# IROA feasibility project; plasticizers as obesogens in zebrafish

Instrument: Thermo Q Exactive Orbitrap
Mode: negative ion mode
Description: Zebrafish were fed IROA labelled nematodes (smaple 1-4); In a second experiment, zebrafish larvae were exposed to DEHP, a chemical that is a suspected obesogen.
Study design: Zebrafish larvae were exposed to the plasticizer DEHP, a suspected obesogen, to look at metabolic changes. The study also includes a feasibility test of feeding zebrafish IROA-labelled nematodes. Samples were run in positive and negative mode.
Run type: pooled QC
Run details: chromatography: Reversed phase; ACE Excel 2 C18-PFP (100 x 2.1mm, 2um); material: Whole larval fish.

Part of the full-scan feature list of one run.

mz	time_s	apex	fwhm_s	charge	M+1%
230.811	41	3.1e5	2	-	-
398.694	41	3.0e5	2	-	-
608.509	41	2.9e5	2	-	-
530.633	41	2.9e5	2	-	-
408.725	41	2.8e5	3	-	-
844.337	41	2.8e5	2	-	-
356.709	41	2.7e5	2	-	-
830.364	41	2.7e5	2	-	-
610.508	41	2.7e5	2	-	-
420.662	41	2.7e5	2	-	-
652.493	41	2.6e5	1	-	-
488.649	41	2.6e5	2	-	-
836.406	41	2.5e5	2	-	-
814.383	41	2.5e5	2	-	-
572.570	41	2.4e5	2	-	-
492.597	41	2.4e5	2	-	-
854.369	41	2.2e5	2	-	-
414.668	41	2.1e5	1	-	-
846.342	41	2.0e5	2	-	-
665.499	41	2.0e5	1	-	-
678.501	41	2.0e5	2	-	-
660.527	41	1.9e5	2	-	-
712.446	41	1.9e5	1	-	-
646.549	41	1.8e5	3	-	-
612.508	41	1.8e5	2	-	-
606.512	41	1.8e5	2	-	-
606.558	41	1.7e5	2	-	-
588.543	41	1.6e5	1	-	-
424.697	41	1.6e5	2	-	-
736.458	41	1.6e5	1	-	-
834.410	41	1.5e5	2	-	-
654.490	41	1.4e5	1	-	-
628.532	41	1.3e5	2	-	-
490.597	41	1.3e5	2	-	-
643.505	41	1.3e5	1	-	-
506.625	41	1.3e5	3	-	-
374.681	41	1.2e5	1	-	-
184.831	41	1.2e5	2	-	-
182.834	41	1.2e5	2	-	-
657.512	41	1.2e5	1	-	-
720.478	41	1.1e5	2	-	-
318.720	41	1.1e5	1	-	-
548.558	41	9.8e4	2	-	-
540.616	41	9.7e4	1	-	-
645.502	41	9.0e4	1	-	-
610.556	41	8.4e4	1	-	-
364.698	41	8.2e4	1	-	-
306.740	41	7.3e4	1	-	-
416.712	41	6.5e4	1	-	-
534.580	41	4.4e5	1	-	-
604.566	41	4.1e5	2	-	-
484.652	41	4.0e5	2	-	-
242.790	41	3.7e5	2	-	-
304.742	41	3.3e5	2	-	-
426.695	41	3.2e5	2	-	-
456.656	41	3.2e5	2	-	-
544.608	41	3.0e5	2	-	-
340.783	41	2.9e5	3	-	-
650.497	41	2.8e5	2	-	-
240.793	41	2.6e5	2	-	-
362.701	41	2.6e5	2	-	-
356.757	41	2.4e5	3	-	-
542.611	41	2.0e5	2	-	-
244.787	41	2.0e5	2	-	-
472.626	41	2.0e5	2	-	-
662.526	41	1.9e5	2	-	-
852.376	41	1.6e5	2	-	-
840.350	41	1.6e5	2	-	-
538.575	41	1.6e5	2	-	-
818.434	41	1.5e5	2	-	-
598.529	41	1.4e5	2	-	-
582.600	41	1.4e5	2	-	-
704.508	41	1.4e5	2	-	-
768.404	41	1.2e5	1	-	-
848.345	41	1.2e5	1	-	-
552.553	41	1.2e5	2	-	-
550.556	41	1.2e5	2	-	-
316.722	41	1.2e5	2	-	-
850.374	41	1.1e5	2	-	-
376.679	41	1.1e5	1	-	-
860.315	41	1.1e5	1	-	-
432.638	41	1.1e5	1	-	-
668.466	41	1.0e5	1	-	-
548.603	41	9.2e4	2	-	-
594.580	41	8.6e4	2	-	-
422.657	41	8.0e4	1	-	-
314.727	41	6.9e4	1	-	-
526.597	41	6.8e4	1	-	-
410.721	41	5.5e5	2	-	-
486.652	41	4.3e5	2	-	-
368.736	41	3.4e5	2	-	-
536.579	41	3.3e5	2	-	-
600.573	41	3.3e5	2	-	-
161.994	41	3.0e5	2	-	-
428.692	41	2.7e5	2	-	-
370.733	41	2.6e5	2	-	-
616.547	41	1.8e5	2	-	-
482.655	41	1.8e5	2	-	-
630.571	41	1.6e5	3	-	-
434.637	41	1.3e5	2	-	-
